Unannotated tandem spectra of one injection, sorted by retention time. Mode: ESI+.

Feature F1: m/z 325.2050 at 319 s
m/e	209.8793	227.8890	210.8741	267.0027	164.0264	105.0744	73.0658	115.0818	133.0830	168.0870	253.9648	299.0967	97.0150	161.1339	207.9020	209.1028	278.1320	98.9807	268.9932	209.0615	166.0901	82.0675
abundance	999	482	252	154	129	61	55	52	49	46	46	46	44	44	44	44	44	43	43	41	39	38

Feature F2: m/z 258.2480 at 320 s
m/e	72.0480	212.2439	230.2549	240.2392	231.2513	85.1045	191.9956	71.0901	62.0634	241.2430	213.2502	205.1442	240.2552	204.1286	57.0688	69.0764	256.1241	117.0783	73.0543	220.1006	132.9117	231.2701
abundance	999	522	472	392	308	249	219	194	167	163	160	138	106	97	90	88	81	77	72	72	70	68

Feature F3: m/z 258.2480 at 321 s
m/e	230.2551	71.0881	72.0483	212.2404	85.1047	231.2613	189.1204	86.0592	106.0044	143.0691	57.0802	90.8634	147.0351	108.0832	173.0687	233.0736	165.9568	168.0688	57.0737	118.1213	218.9402	166.0810
abundance	999	732	651	529	341	162	126	75	70	70	66	62	58	55	55	55	53	53	51	51	51	49

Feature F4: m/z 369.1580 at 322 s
m/e	73.0680	201.1133	145.0539	324.3365	269.8488	202.1302	152.0581	155.0942	91.0551	188.1160	287.8630	181.1033	238.1189	74.0706	55.0566	114.0914	83.0870	69.0718	81.0712	141.0965	241.1107	245.1277
abundance	999	203	194	98	97	85	84	80	63	63	59	55	55	54	52	52	46	44	40	40	38	36

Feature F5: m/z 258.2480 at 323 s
m/e	212.2407	230.2513	72.0479	240.2337	85.1059	231.2559	204.1355	71.0899	159.0276	73.0537	135.0169	69.0752	75.9262	133.0130	83.0889	200.9400	212.0024	241.2461	73.0475	86.0647	244.1246	57.0723
abundance	999	611	585	376	351	230	148	140	104	93	87	83	77	67	59	59	55	55	53	51	49	47

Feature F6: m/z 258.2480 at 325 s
m/e	72.0472	230.2504	240.2345	241.2460	71.0865	212.2470	86.0630	189.1147	186.0393	198.9315	213.0501	227.0416	133.0473	58.0623	86.0558	182.9161	213.2492	59.0721	85.1064	136.9322	57.0737	143.1542
abundance	999	860	606	280	180	178	104	76	74	70	68	65	63	59	59	59	59	57	53	53	49	49

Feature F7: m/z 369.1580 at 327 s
m/e	73.0677	145.0538	201.1188	169.0527	55.0566	202.1186	91.0573	229.9349	204.1501	74.0758	168.0835
abundance	999	608	443	71	48	40	38	37	35	34	32

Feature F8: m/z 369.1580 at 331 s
m/e	73.0682	145.0538	201.1166	55.0553	202.1189
abundance	999	643	370	45	41

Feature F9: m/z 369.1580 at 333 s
m/e	73.0678	145.0535	201.1153	287.8536	202.1246	55.0577	146.0563	194.1020	155.0797	169.0516
abundance	999	746	392	64	50	49	38	36	32	32

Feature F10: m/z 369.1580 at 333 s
m/e	145.0528	201.1214	287.8527	160.0704	146.0573	211.1267	360.1495	210.1297	131.0885	325.3373	289.8500	182.9507	214.0888	225.0893	128.0702	107.0900	250.2147	138.1027	194.1040	270.8554	127.0554	137.0458
abundance	999	302	283	207	97	75	75	66	65	56	52	39	39	39	37	36	36	35	35	35	34	34

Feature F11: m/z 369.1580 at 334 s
m/e	73.0683	145.0531	201.1147	287.8590	170.8654	117.0778	146.0919	202.1146	95.0887	74.0701	91.0576	106.0857	121.1026	81.0721	133.0662	230.8820	268.2629	111.9165	271.8438	323.2457	91.0051	190.8798
abundance	999	796	372	301	140	130	127	92	90	73	63	62	57	55	55	55	55	53	52	52	50	50

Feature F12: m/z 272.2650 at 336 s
m/e	230.2533	212.2419	231.2542	87.0465	213.2423	254.2500	86.0624	85.1041	166.9197	255.2619
abundance	999	361	179	114	89	60	54	38	38	31

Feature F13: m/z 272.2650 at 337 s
m/e	230.2534	212.2403	231.2574	254.2577	86.0639	87.0483	213.2416	179.1104	231.2453	167.0884
abundance	999	375	103	97	80	80	63	34	34	32

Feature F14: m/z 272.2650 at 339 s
m/e	230.2538	212.2403	231.2593	87.0479	255.2808	254.2711	117.0734	71.0923	121.0659	130.9109	147.9125	150.9205	95.0883	98.1087	105.0705	108.0584	142.0009	180.9160	254.2469
abundance	999	361	240	142	64	56	50	43	43	43	42	42	38	38	32	32	32	32	32

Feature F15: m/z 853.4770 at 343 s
m/e	853.4833	244.1207	479.2487	183.0976	287.1506	199.1004	507.2884
abundance	999	9	7	6	6	5	5

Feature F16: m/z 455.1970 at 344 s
m/e	201.1180	145.0533	269.1024	73.0685	169.0542	202.1252	241.1105	151.0424	143.1063	143.1159	167.0171	97.1052	223.0959	163.0835	209.8734	313.0841	152.0454	83.0876	95.0353	101.0614	376.3976	315.0509
abundance	999	404	352	208	195	99	87	66	65	63	54	45	44	39	39	38	37	34	34	33	33	30

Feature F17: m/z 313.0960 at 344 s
m/e	112.9621	211.8748	106.0910	75.0259	135.0529	229.8761	73.0669	105.0682	134.9021	181.0688	198.9344	250.9500	227.8887	119.0929	178.9989	74.0211	145.0756	192.9217	238.8170	297.3017	74.0129	195.1127
abundance	999	581	559	537	298	276	261	239	239	239	231	231	209	201	201	197	194	194	194	194	190	186

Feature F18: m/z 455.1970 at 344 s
m/e	201.1160	269.1024	145.0538	143.1108	169.0486	241.1035	151.0329	239.0955	202.1249	210.0544	314.0992	303.1382	329.8251	354.1399	202.1123	385.1916	313.0950	339.0806
abundance	999	370	332	226	197	183	119	58	51	47	42	40	37	35	34	34	33	33

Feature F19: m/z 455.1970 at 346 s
m/e	201.1155	145.0520	143.1097	269.1045	241.1094	169.0488	313.0940	251.0345	125.0981
abundance	999	497	376	211	165	141	127	41	36

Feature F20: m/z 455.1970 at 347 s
m/e	201.1170	145.0529	202.1189	269.1039	241.1038	143.1108	229.8973	270.1085	271.0968	138.0564	151.0376	169.0466	333.0156	267.0908	305.1453	258.9090	265.1033	203.1271	364.9329	154.0120	156.0447	239.0964
abundance	999	462	380	357	235	203	158	150	129	98	87	62	62	61	58	54	47	42	42	41	39	38

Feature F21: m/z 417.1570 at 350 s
m/e	105.0723	106.0751	91.0536	142.0919	80.0601	103.0552	73.0685	103.9123	201.1217	297.1730	347.1289	329.2849	214.0889	239.1324	266.8561	124.0818	146.0767	170.0820	249.1096	140.0747	147.0573	155.0227
abundance	999	215	198	104	93	82	69	65	64	54	49	47	42	36	34	31	31	31	31	30	30	30

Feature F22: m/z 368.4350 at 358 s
m/e	368.4315	287.8567	95.0872	105.0726	83.0885	81.0746	82.0844	109.1031	91.0584	167.0841	111.0846	240.1335	258.9070	93.0742	157.1317	180.9280	85.1075	117.0582	129.0721	157.0987	158.1148	168.0815
abundance	999	135	109	45	42	41	41	41	39	34	24	24	24	22	22	21	20	20	20	20	20	20

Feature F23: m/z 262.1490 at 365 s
m/e	246.1179	247.1234	262.1484	187.1029	232.0997	186.0941	203.1343	188.1112	248.1282	146.0672	205.0797	206.0887	146.0971	160.1204	202.1290	145.0687
abundance	999	405	214	199	178	150	147	84	74	72	70	51	45	42	35	31

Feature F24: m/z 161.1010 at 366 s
m/e	131.0529	105.0715	103.0586	145.0690	121.0683	77.0410	115.0599	146.0773	128.0646	91.0561	127.0604	117.0725	133.1006	131.1212	132.0591	122.0705	102.0485	104.0604	129.0754	93.0715	118.0782	107.0537
abundance	999	866	861	639	597	551	506	484	472	468	440	240	200	185	172	165	128	121	116	93	93	90

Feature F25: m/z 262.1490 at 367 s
m/e	246.1175	262.1503	247.1241	203.1330	186.0968	232.1013	187.1042	188.1091	105.0685	160.1163	206.0881	202.1248
abundance	999	315	302	193	181	151	125	69	69	61	49	46

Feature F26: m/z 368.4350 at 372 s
m/e	268.2574	324.3302	287.8601	305.8771	83.0859	178.0777	95.0873	248.8385	265.1424	97.0641	271.8539	204.0933	292.0023	117.0699	211.1045	105.0751	188.9992	262.2194	224.0770	117.0561	130.0651	228.1389
abundance	999	985	833	791	749	694	652	569	541	527	513	458	458	416	416	402	402	388	375	361	361	361

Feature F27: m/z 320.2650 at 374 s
m/e	149.9108	150.9164	132.9079	167.9242	190.9426	168.9234	147.9082	152.9158	147.9178	221.8788	222.8912	147.9218	179.9863	136.0472	121.1049	281.0311	107.0603	184.9810	207.0349	128.0658	134.9071	140.0602
abundance	999	579	402	382	250	116	89	84	80	70	58	58	56	54	52	52	50	50	50	48	48	48

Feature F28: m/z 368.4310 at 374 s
m/e	368.4309	119.0853	268.2578	91.0663	288.8537	287.8516	164.1583	105.0714	203.1154	167.0949	289.8641	140.1463	288.8405	135.1245	130.0605	163.1076	185.1044	271.8394	91.0546	130.0745	157.9317	95.0846
abundance	999	192	145	118	107	87	65	64	64	59	52	39	34	32	31	31	28	28	27	27	27	26

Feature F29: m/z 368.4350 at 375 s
m/e	368.4321	91.0558	82.0707	117.0634	287.8653	271.8515	105.0716	81.0677	210.1279	175.8873	93.0173	170.1144	287.8943	326.9791	327.9788	282.2991	67.0573	95.0571	95.0894	111.0502	155.0957	167.1079
abundance	999	179	116	105	75	74	61	52	49	47	46	42	42	42	42	41	39	39	39	39	39	39

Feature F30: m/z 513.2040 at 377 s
m/e	201.1173	73.0675	145.0550	202.1232	367.1409	456.7900	192.0733	273.1374	387.1760	414.6767	474.2299	167.0368	171.1208	197.0556	285.1350	149.0996	67.0612	469.3578	206.0975	253.8463	203.1250	243.1154
abundance	999	568	558	309	238	146	119	99	99	99	99	82	79	73	73	66	64	64	60	60	57	57

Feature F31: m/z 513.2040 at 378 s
m/e	201.1154	73.0670	145.0554	269.1021	169.0465	456.8097	117.0574	197.0512	202.1301	146.0578	107.0863	313.0953	55.0537	367.1325	456.7856	73.0795	151.0411	79.0569	305.0945	222.1116	270.9596	171.1055
abundance	999	372	337	119	107	87	86	85	81	77	74	69	63	57	56	54	54	50	50	48	44	42

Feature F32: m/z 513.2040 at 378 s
m/e	201.1183	145.0526	73.0695	302.1043	202.1165	169.0510	313.0991	251.0632	351.1403	320.1492	441.1844	105.0675	260.8269	171.1322	93.0803	270.2772	365.1149	439.8159	121.0727	387.1506	83.0909	456.7999
abundance	999	340	168	157	123	120	100	94	82	66	60	50	50	47	45	45	44	44	42	42	40	40

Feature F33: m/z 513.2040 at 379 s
m/e	201.1172	145.0530	73.0669	127.0370	313.0967	169.0531	269.1045	396.3626	241.1081	146.0605	143.0894	167.0350	202.1160	365.8105	79.0608	115.0701	475.8104	268.1836	367.1370	74.0690	365.1668	247.0901
abundance	999	480	308	213	195	189	145	115	84	84	80	70	67	56	50	50	48	46	46	45	45	44

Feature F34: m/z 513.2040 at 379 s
m/e	201.1171	145.0533	73.0690	241.1140	179.0827	268.7289	474.8023	202.1129	269.0977	269.1120	146.0578	222.1125	169.0589	167.0345	438.8069	401.3395	341.1179	369.1558	456.8189	169.0470	306.1499	382.1968
abundance	999	406	314	113	102	76	65	52	52	51	48	44	43	42	42	39	39	35	34	33	32	32

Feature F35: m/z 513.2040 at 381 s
m/e	201.1164	145.0523	73.0692	313.0972	202.1246	269.1003	169.0520	55.0593
abundance	999	404	271	82	61	44	34	31

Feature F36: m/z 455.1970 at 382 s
m/e	141.0939	125.0970	307.1066	142.0990	234.0300	69.0377	202.1168	221.0833	300.0900	145.0469	223.1121	416.0043	261.2344	290.3026	86.1007	114.0219	181.0829	201.1004	403.1383	69.0741	337.1676	120.0866
abundance	999	170	158	128	100	98	96	77	77	75	70	70	66	66	64	64	62	62	58	55	55	53

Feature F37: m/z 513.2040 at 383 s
m/e	201.1175	73.0676	145.0524	313.0984	169.0552	151.0439	269.1053	202.1248
abundance	999	420	378	80	72	49	45	34

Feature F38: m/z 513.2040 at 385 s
m/e	201.1184	145.0534	73.0682	169.0480	456.8105	195.1165	202.1158	85.0644	106.0793	202.1281	270.1048	187.0792	271.9260	471.1775	146.1219	163.1090	263.8931	218.1650	270.2490	216.1441	269.2567	83.0477
abundance	999	625	522	112	110	105	89	76	69	67	64	60	55	55	53	53	53	51	51	48	48	46

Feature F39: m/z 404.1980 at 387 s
m/e	103.0574	210.1311	105.0687	183.1153	141.0717	228.1417	91.0564	132.0844	79.0574	107.0542	121.0709	106.0719	130.0691	131.0527	256.1417	193.1096	104.0632	229.1503	199.9335	107.9858	346.1108	75.0951
abundance	999	539	357	297	294	290	279	259	219	206	137	131	130	117	115	89	87	87	86	78	78	69

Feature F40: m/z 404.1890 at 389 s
m/e	103.0582	228.1476	229.1380	107.0555	168.0839	79.0598	95.0534	91.0545	142.0749	104.0607	211.1321	91.0652	195.1059	210.1355	105.0767	94.0827	256.1369	200.1082	362.0468	229.1576	133.0848	68.0586
abundance	999	473	220	177	139	137	137	128	114	108	105	99	69	69	68	66	65	56	56	53	52	46

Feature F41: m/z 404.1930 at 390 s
m/e	103.0572	228.1421	107.0521	210.1320	129.0720	256.1435	211.1324	91.0571	195.1069	131.0578	104.0599	193.1132	79.0568	88.0452	93.0732	91.0507	176.8479	296.2182	140.0328	77.0408	135.1124	105.0692
abundance	999	357	246	237	175	168	153	136	132	131	97	84	74	67	67	66	63	62	61	60	58	47

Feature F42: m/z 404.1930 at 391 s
m/e	103.0562	210.1323	256.1434	183.1254	91.0581	105.0714	211.1382	107.0523	131.0550	92.0557	155.0906	228.1438	225.0382	93.0738	142.0770	132.0830	149.0598	193.1076	182.0995	83.0946	168.0929	252.0614
abundance	999	348	138	128	120	117	114	107	100	87	80	80	77	77	75	70	67	67	60	57	51	46

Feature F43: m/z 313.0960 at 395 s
m/e	145.0546	73.0687	211.8739	74.0666	146.0595	209.8812	278.8921	201.1066	88.0782	269.2648	208.0330	179.0929	185.1434	252.9275	192.9800	112.9639	123.0888	180.9947	185.0996	120.0936	55.0559	162.1080
abundance	999	825	273	157	154	154	141	106	103	100	96	87	87	87	84	80	80	80	80	77	74	74

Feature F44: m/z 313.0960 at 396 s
m/e	73.0668	145.0544	209.8753	88.0753	212.8831	74.0688	210.8820	211.8758	130.9677	229.8866	147.1117	265.0247	146.1096	55.9395	261.1368	213.9454	127.0216	172.1088	230.8871	72.0436	78.0352	121.0996
abundance	999	224	184	139	129	124	117	107	97	87	85	82	80	77	77	72	70	62	62	60	60	60

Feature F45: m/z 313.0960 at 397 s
m/e	73.0679	145.0548	55.0562	201.1150	86.0582	200.9189	74.0740	130.0642	218.1019	130.9745	116.0331	151.0390	257.1765	192.8770	96.9649	96.0902	212.8857	252.8992
abundance	999	265	101	89	66	63	51	50	48	46	45	42	41	37	35	33	33	31

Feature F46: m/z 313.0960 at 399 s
m/e	73.0677	145.0537	55.0556	146.0585	201.1159	88.0815	101.0648	74.0718	136.0396	110.0630	256.0275	148.0737	106.0763	111.0464	121.0720	182.9229	104.0680	96.9682	106.0499	112.9676
abundance	999	335	117	96	90	89	78	72	70	61	56	55	54	47	39	39	36	32	32	30

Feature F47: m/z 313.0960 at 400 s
m/e	73.0681	145.0533	136.0430	130.0673	89.0388	201.1196	74.0710	55.0577	120.0860	122.0980	110.0593
abundance	999	335	257	172	112	92	83	70	46	45	31

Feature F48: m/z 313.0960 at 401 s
m/e	73.0686	145.0530	201.1160	136.0444	74.0734	55.0557	80.0600	130.0697	254.2893	193.8681	169.0466
abundance	999	527	123	105	103	70	48	45	36	35	32

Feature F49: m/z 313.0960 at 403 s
m/e	145.0519	136.0426	211.8702	145.0750	201.1165	167.0420	149.0641	274.1148	115.0078	131.0704	151.0495	203.1197	181.0977	169.0485	211.8831	219.1058	285.1009	109.0529	113.9654	194.0954
abundance	999	113	107	106	69	43	42	40	39	39	39	39	37	34	34	34	34	33	33	33

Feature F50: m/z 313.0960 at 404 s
m/e	73.0685	145.0533	201.1139	74.0735	113.9637	169.0488	146.0554	88.0774
abundance	999	445	250	62	61	52	46	31

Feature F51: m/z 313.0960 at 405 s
m/e	145.0515	166.9870	202.1192	296.2025	230.8926	151.0410	248.9972	228.8884	201.1052	257.0378	278.8857	272.2953	169.0481	233.9039	249.9127	193.8326	194.8661	135.1210	137.0328	208.1002	255.1745	167.0375
abundance	999	180	112	108	102	95	84	69	65	65	65	63	61	58	58	56	56	54	50	50	50	48

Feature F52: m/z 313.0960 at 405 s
m/e	73.0677	145.0528	201.1145	55.0576	146.0573
abundance	999	289	137	36	31

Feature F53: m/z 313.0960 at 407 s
m/e	73.0681	145.0527	55.0593	201.1155	74.0701	111.0467	169.0540
abundance	999	418	179	135	100	91	38

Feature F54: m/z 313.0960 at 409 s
m/e	145.0522	201.1185	288.0406	269.0857	227.8882	141.0723	146.0602	147.0839	209.8890	228.1017	211.8904	202.1208	267.1034	127.0220	210.9401	233.1530	105.0733	134.0809	145.0222	147.0581	162.1064	198.9216
abundance	999	238	167	159	77	63	63	60	56	56	54	50	50	48	48	48	46	46	46	46	46	46

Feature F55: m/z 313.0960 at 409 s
m/e	73.0684	145.0524	201.1165	278.8981
abundance	999	486	230	39

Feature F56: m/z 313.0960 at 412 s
m/e	73.0668	145.0555	201.1167	129.0752	93.0744	146.0533	151.0373	55.0558	84.0644	74.0708	210.9350	95.0937	110.0988	115.0595	117.0736	193.0810	70.0704	165.0743	186.9894
abundance	999	455	123	78	77	73	56	53	44	43	39	37	37	37	36	34	31	30	30

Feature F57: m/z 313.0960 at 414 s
m/e	73.0675	145.0533	88.0806	201.1125	55.0571	130.9698	158.0749	192.8654	106.0857	202.1221	102.0938	90.9998	152.0462	90.0575	213.8839	211.8742	131.0776	134.0309	129.0703	147.0615	153.0970	163.1058
abundance	999	590	145	113	107	103	89	88	71	61	59	53	39	37	37	35	34	34	32	32	32	32

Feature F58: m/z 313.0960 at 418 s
m/e	73.0673	145.0528	146.0578	211.8697	74.0695	55.0576	182.1108	296.3045	313.0974	95.0846	211.8896	201.1196	270.9267	223.1113	139.0455	161.0995	210.9342	228.9002	86.0638	106.0930	137.0477	250.9737
abundance	999	302	236	218	158	131	112	92	80	76	73	71	69	62	57	57	57	55	53	53	53	53

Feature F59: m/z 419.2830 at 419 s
m/e	419.2861	293.1419	91.0562	142.0608	333.1788	121.0106	199.1052	112.0530	96.0621	204.1478	256.0227	171.0862	278.1889	333.3615	137.0591	325.0073	157.0605	127.0419	213.0635	157.0964	187.0390	89.0291
abundance	999	107	59	45	33	20	19	18	17	14	14	13	12	12	11	11	11	10	10	10	10	9

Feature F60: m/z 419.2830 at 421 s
m/e	419.2863	293.1364	212.0045	91.0585	237.0787	111.0496	172.0746	294.1372	71.0508	262.1266	142.0638	232.0738	335.1783	266.1740	122.0353	188.0777	203.1833	225.9026	101.0612	199.0268	92.0608	331.2760
abundance	999	233	59	53	43	38	37	36	35	33	32	32	32	31	30	29	29	29	27	27	25	25

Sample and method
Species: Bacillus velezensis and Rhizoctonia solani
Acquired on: Xevo G2 Q-Tof
Study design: Bacillus velezensis was grown alone and in co-culture with the pathogens Burkholderia glumae, Gaeumannomyces graminis and Rhizoctonia solani on LB or PDA. Extracts from monocultures, co-culture zones and interaction zones were compared with medium blanks to study metabolites produced during antagonism.
Preparation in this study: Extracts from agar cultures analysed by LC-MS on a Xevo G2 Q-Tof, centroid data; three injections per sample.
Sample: setting: co-culture zone, pathogen side; treatment: co-culture with R. solani
Project: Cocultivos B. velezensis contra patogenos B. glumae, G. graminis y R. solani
